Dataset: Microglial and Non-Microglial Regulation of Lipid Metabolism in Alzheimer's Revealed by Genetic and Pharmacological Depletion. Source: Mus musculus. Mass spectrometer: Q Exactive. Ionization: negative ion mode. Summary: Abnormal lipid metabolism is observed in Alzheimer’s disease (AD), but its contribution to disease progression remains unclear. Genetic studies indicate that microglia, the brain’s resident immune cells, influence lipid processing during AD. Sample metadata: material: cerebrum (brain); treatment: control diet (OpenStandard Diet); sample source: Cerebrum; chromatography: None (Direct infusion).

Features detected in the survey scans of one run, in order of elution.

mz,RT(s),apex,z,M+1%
809.430,93,3.5e4,-,-
574.293,93,3.3e4,-,-
774.496,93,3.1e4,-,-
630.375,93,3.1e4,-,-
602.252,93,3.0e4,-,-
564.278,93,2.7e4,-,-
842.948,93,2.9e4,-,-
661.544,93,2.8e4,-,-
831.535,93,2.4e4,-,-
976.782,94,3.8e4,-,-
857.930,94,3.7e4,-,-
609.452,94,3.4e4,-,-
820.560,94,2.9e4,-,-
552.271,94,2.1e4,-,-
872.838,95,2.6e4,-,-
967.922,95,2.5e4,-,-
758.531,95,5.0e4,-,-
864.567,95,4.9e4,-,-
854.495,95,4.0e4,-,-
841.499,95,3.9e4,-,-
585.326,95,3.8e4,-,-
983.917,95,3.6e4,-,-
754.572,95,3.6e4,-,-
794.566,95,3.4e4,-,-
802.513,95,3.3e4,-,-
565.437,95,2.8e4,-,-
601.258,95,2.8e4,-,-
602.508,95,2.6e4,-,-
727.545,96,5.0e4,-,-
778.573,96,4.4e4,-,-
860.636,96,3.7e4,-,-
613.300,96,3.5e4,-,-
561.377,96,2.7e4,-,-
701.439,96,2.7e4,-,-
674.948,97,4.9e4,-,-
759.977,97,3.0e4,-,-
850.549,97,4.6e4,-,-
553.185,97,3.6e4,-,-
688.390,97,3.3e4,-,-
681.528,97,3.3e4,-,-
892.530,97,3.1e4,-,-
772.395,97,3.0e4,-,-
787.566,97,3.0e4,-,-
714.497,97,2.9e4,-,-
893.428,97,2.7e4,-,-
574.293,97,2.7e4,-,-
736.438,97,2.6e4,-,-
658.441,97,2.6e4,-,-
708.935,98,4.8e4,-,-
585.471,98,3.4e4,-,-
907.925,98,3.1e4,-,-
618.446,98,3.3e4,-,-
833.928,98,3.3e4,-,-
862.650,98,2.9e4,-,-
961.935,98,2.8e4,-,-
868.560,98,2.6e4,-,-
896.979,98,2.6e4,-,-
768.954,98,2.2e4,-,-
720.401,99,3.8e4,-,-
774.936,99,4.8e4,-,-
830.532,99,4.2e4,-,-
937.938,99,2.9e4,-,-
838.538,99,2.9e4,-,-
862.556,99,2.6e4,-,-
834.567,101,3.1e4,-,-
888.479,101,3.0e4,-,-
627.451,101,4.2e4,-,-
752.846,101,3.9e4,-,-
602.251,101,3.7e4,-,-
823.579,101,3.7e4,-,-
866.501,101,3.6e4,-,-
602.507,101,3.2e4,-,-
845.563,101,2.3e4,-,-
984.814,102,2.6e4,-,-
765.308,102,2.5e4,-,-
959.420,102,4.4e4,-,-
718.441,102,3.8e4,-,-
691.526,102,3.3e4,-,-
659.448,102,3.2e4,-,-
860.635,102,3.0e4,-,-
834.581,103,4.0e4,-,-
861.593,103,2.9e4,-,-
560.959,103,2.4e4,-,-
574.293,104,3.0e4,-,-
954.838,104,3.0e4,-,-
892.945,104,3.0e4,-,-
876.620,104,2.9e4,-,-
701.943,104,2.8e4,-,-
819.514,104,2.6e4,-,-
734.969,104,4.6e4,-,-
762.999,104,4.0e4,-,-
861.546,104,4.0e4,-,-
635.448,104,3.8e4,-,-
785.551,104,3.7e4,-,-
826.556,104,3.5e4,-,-
832.605,104,3.4e4,-,-
942.418,104,3.0e4,-,-
565.517,104,2.9e4,-,-
656.444,104,2.6e4,-,-
747.494,104,2.6e4,-,-
866.516,105,4.9e4,-,-
957.785,106,2.5e4,-,-
724.429,106,4.9e4,-,-
834.619,106,3.5e4,-,-
552.271,106,1.8e4,-,-
806.528,107,3.6e4,-,-
643.381,107,2.5e4,-,-
660.551,107,4.6e4,-,-
856.507,107,4.4e4,-,-
770.503,107,4.3e4,-,-
796.510,107,4.1e4,-,-
723.515,107,4.1e4,-,-
976.421,107,4.0e4,-,-
804.952,107,3.8e4,-,-
796.985,107,3.7e4,-,-
943.800,107,3.7e4,-,-
600.943,107,3.7e4,-,-
598.495,107,3.2e4,-,-
937.938,107,3.2e4,-,-
553.185,107,3.0e4,-,-
787.852,107,2.9e4,-,-
638.293,107,2.7e4,-,-
720.400,107,2.4e4,-,-
820.561,107,2.4e4,-,-
640.344,107,2.3e4,-,-
845.563,107,2.3e4,-,-
740.382,108,3.8e4,-,-
678.402,108,3.3e4,-,-
936.839,108,3.2e4,-,-
993.924,108,2.5e4,-,-
734.468,109,3.3e4,-,-
740.008,109,3.3e4,-,-
680.361,109,2.2e4,-,-
716.520,110,4.6e4,-,-
857.929,110,3.2e4,-,-
855.498,110,2.6e4,-,-
617.316,110,2.2e4,-,-
712.483,110,3.3e4,-,-
872.838,110,2.8e4,-,-
896.979,110,2.5e4,-,-
744.433,111,4.0e4,-,-
833.926,111,3.7e4,-,-
768.436,111,3.1e4,-,-
696.478,111,2.9e4,-,-
821.854,111,2.6e4,-,-
954.839,111,2.5e4,-,-
765.308,111,2.3e4,-,-
892.531,112,2.7e4,-,-
794.567,112,4.4e4,-,-
678.463,112,3.4e4,-,-
724.447,112,3.1e4,-,-
774.495,112,2.8e4,-,-
591.476,112,2.6e4,-,-
940.924,112,2.3e4,-,-
898.505,113,4.0e4,-,-
785.489,113,3.6e4,-,-
801.402,113,2.7e4,-,-
623.523,113,2.3e4,-,-
640.945,113,3.8e4,-,-
802.512,113,3.7e4,-,-
909.926,113,3.5e4,-,-
819.514,113,3.4e4,-,-
861.592,113,3.1e4,-,-
607.470,113,2.9e4,-,-
807.547,113,2.9e4,-,-
913.578,113,2.8e4,-,-
574.293,113,2.7e4,-,-
766.513,113,2.7e4,-,-
689.386,113,2.6e4,-,-
611.093,113,2.4e4,-,-
959.420,114,3.8e4,-,-
958.937,114,2.7e4,-,-
806.528,115,4.3e4,-,-
876.620,115,3.8e4,-,-
623.465,115,3.0e4,-,-
834.559,115,2.6e4,-,-
768.544,115,2.6e4,-,-
911.556,115,2.6e4,-,-
798.534,115,4.5e4,-,-
661.544,115,3.7e4,-,-
783.930,115,3.2e4,-,-
833.927,115,3.1e4,-,-
625.952,115,2.8e4,-,-
853.843,115,2.7e4,-,-
565.517,115,2.3e4,-,-
667.513,116,2.8e4,-,-
635.448,116,4.4e4,-,-
626.444,116,3.4e4,-,-
564.278,116,3.4e4,-,-
896.979,116,3.3e4,-,-
730.951,116,3.0e4,-,-
600.943,116,2.9e4,-,-
803.560,116,2.9e4,-,-
594.288,116,2.5e4,-,-
678.402,117,3.6e4,-,-
832.605,118,4.6e4,-,-
740.007,118,4.1e4,-,-
760.439,118,4.0e4,-,-
668.444,118,2.7e4,-,-
892.615,118,2.5e4,-,-
887.607,119,4.9e4,-,-
700.414,119,4.8e4,-,-
782.494,119,4.6e4,-,-
759.977,119,4.1e4,-,-
630.265,119,3.7e4,-,-
857.927,119,3.5e4,-,-
821.854,119,3.2e4,-,-
747.495,119,3.0e4,-,-
596.469,119,2.8e4,-,-
842.544,119,2.8e4,-,-
762.998,119,4.6e4,-,-
874.930,119,4.5e4,-,-
844.944,119,4.4e4,-,-
630.958,119,3.9e4,-,-
820.560,119,3.8e4,-,-
920.940,119,3.7e4,-,-
743.540,119,3.7e4,-,-
708.934,119,3.7e4,-,-
797.546,119,3.7e4,-,-
973.834,119,3.0e4,-,-
992.416,119,3.0e4,-,-
892.531,119,2.4e4,-,-
868.560,120,2.7e4,-,-
860.635,120,2.1e4,-,-
883.924,121,3.1e4,-,-
834.567,122,3.8e4,-,-
765.308,122,3.5e4,-,-
759.476,122,3.4e4,-,-
833.928,122,3.3e4,-,-
691.525,122,3.0e4,-,-
567.461,122,2.9e4,-,-
624.299,122,2.6e4,-,-
610.955,122,2.6e4,-,-
613.278,122,2.5e4,-,-
766.395,123,3.7e4,-,-
823.529,123,2.7e4,-,-
823.579,123,2.7e4,-,-
845.563,124,3.5e4,-,-
993.924,124,3.2e4,-,-
974.919,124,3.1e4,-,-
783.929,124,3.0e4,-,-
803.561,124,2.6e4,-,-
585.451,124,2.5e4,-,-
758.495,124,2.5e4,-,-
553.185,124,2.3e4,-,-
587.498,124,2.0e4,-,-
747.494,124,2.5e4,-,-
844.604,125,4.3e4,-,-
976.781,125,4.0e4,-,-
959.419,125,3.9e4,-,-
759.977,125,3.8e4,-,-
834.931,125,3.6e4,-,-
688.390,125,3.5e4,-,-
957.921,125,3.3e4,-,-
712.484,125,3.2e4,-,-
964.865,125,3.1e4,-,-
581.512,125,3.1e4,-,-
902.950,125,2.9e4,-,-
601.258,125,2.9e4,-,-
625.292,125,2.6e4,-,-
658.442,125,2.5e4,-,-
640.294,125,2.3e4,-,-
668.443,125,2.3e4,-,-
656.444,125,2.3e4,-,-
984.814,125,2.2e4,-,-
838.538,126,4.0e4,-,-
617.315,126,2.4e4,-,-
834.560,127,4.3e4,-,-
784.935,128,3.6e4,-,-
842.948,128,2.5e4,-,-
551.953,128,5.1e4,-,-
786.562,128,4.9e4,-,-
602.507,128,4.6e4,-,-
909.926,128,4.3e4,-,-
736.390,128,4.3e4,-,-
892.615,128,3.9e4,-,-
780.948,128,3.6e4,-,-
752.846,128,3.3e4,-,-
785.488,128,3.3e4,-,-
853.843,128,3.0e4,-,-
845.563,128,2.8e4,-,-
712.985,128,2.8e4,-,-
861.592,128,2.7e4,-,-
868.559,128,2.7e4,-,-
653.305,128,2.5e4,-,-
630.375,128,2.5e4,-,-
796.482,128,2.4e4,-,-
591.475,128,2.3e4,-,-
834.619,129,4.1e4,-,-
711.475,129,3.5e4,-,-
640.946,129,3.4e4,-,-
806.527,129,3.1e4,-,-
976.420,129,2.9e4,-,-
940.925,129,2.5e4,-,-
825.451,129,2.4e4,-,-
826.513,129,4.6e4,-,-
862.651,129,4.1e4,-,-
746.485,129,3.8e4,-,-
724.448,129,3.6e4,-,-
860.635,129,3.2e4,-,-
817.532,130,4.6e4,-,-
625.952,130,4.3e4,-,-
752.011,130,3.8e4,-,-
728.511,130,3.8e4,-,-
804.952,130,3.7e4,-,-
807.546,130,3.3e4,-,-
974.920,130,3.2e4,-,-
821.853,130,3.1e4,-,-
957.786,130,2.9e4,-,-
729.560,130,2.9e4,-,-
862.554,130,2.5e4,-,-
610.539,130,2.3e4,-,-
952.946,130,2.0e4,-,-
926.423,130,4.1e4,-,-
710.444,130,3.9e4,-,-
740.007,130,3.4e4,-,-
781.531,130,2.9e4,-,-
855.498,130,2.8e4,-,-
809.550,131,4.9e4,-,-
708.938,131,4.9e4,-,-
983.810,131,4.8e4,-,-
660.551,131,4.3e4,-,-
892.530,131,4.1e4,-,-
720.469,131,4.0e4,-,-
892.484,131,3.7e4,-,-
720.400,131,3.2e4,-,-
585.471,131,3.2e4,-,-
609.451,131,3.0e4,-,-
629.352,131,2.9e4,-,-
749.407,131,2.7e4,-,-
857.928,131,2.7e4,-,-
598.494,131,4.4e4,-,-
822.525,131,4.2e4,-,-
627.450,131,3.8e4,-,-
830.589,131,3.3e4,-,-
674.947,131,3.3e4,-,-
911.556,131,2.9e4,-,-
575.268,131,2.6e4,-,-
787.852,132,3.1e4,-,-
760.439,132,3.4e4,-,-
833.927,132,2.9e4,-,-
565.517,132,2.8e4,-,-
602.251,132,2.8e4,-,-
643.381,132,2.4e4,-,-
680.361,132,2.1e4,-,-
859.427,133,3.8e4,-,-
838.539,133,2.5e4,-,-
774.526,133,4.1e4,-,-
957.921,133,4.0e4,-,-
630.958,133,3.5e4,-,-
630.265,133,3.2e4,-,-
780.528,133,2.9e4,-,-
846.525,133,2.8e4,-,-
614.462,133,2.4e4,-,-
937.938,134,3.8e4,-,-
976.420,134,3.2e4,-,-
673.552,134,2.9e4,-,-
639.460,134,2.6e4,-,-
784.936,134,4.9e4,-,-
784.484,134,4.5e4,-,-
710.467,134,3.3e4,-,-
659.447,134,3.3e4,-,-
712.483,134,3.1e4,2,108
695.544,134,3.0e4,-,-
721.500,135,4.6e4,-,-
794.567,135,4.2e4,-,-
640.344,135,3.2e4,-,-
867.520,135,3.2e4,-,-
795.514,135,3.1e4,-,-
860.541,135,3.0e4,-,-
892.945,135,2.9e4,-,-
983.916,135,2.7e4,-,-
900.923,136,3.7e4,-,-
720.400,137,3.0e4,-,-
644.957,137,2.7e4,-,-
768.954,137,2.2e4,-,-
613.300,137,3.3e4,-,-
595.492,137,2.5e4,-,-
828.457,137,2.4e4,-,-
867.928,138,4.5e4,-,-
872.838,138,3.4e4,-,-
633.324,138,2.6e4,-,-
836.941,138,4.6e4,-,-
784.985,138,4.2e4,-,-
819.514,138,3.9e4,-,-
883.923,138,3.5e4,-,-
577.453,138,3.0e4,-,-
786.390,138,2.8e4,-,-
556.315,138,2.6e4,-,-
930.495,138,2.3e4,-,-
832.604,138,2.2e4,-,-
787.566,139,3.0e4,-,-
820.560,139,2.5e4,-,-
624.299,139,3.0e4,-,-
807.547,139,3.0e4,-,-
651.946,140,4.3e4,-,-
777.561,140,3.9e4,-,-
710.444,140,3.8e4,-,-
796.985,140,3.7e4,-,-
857.928,140,3.7e4,-,-
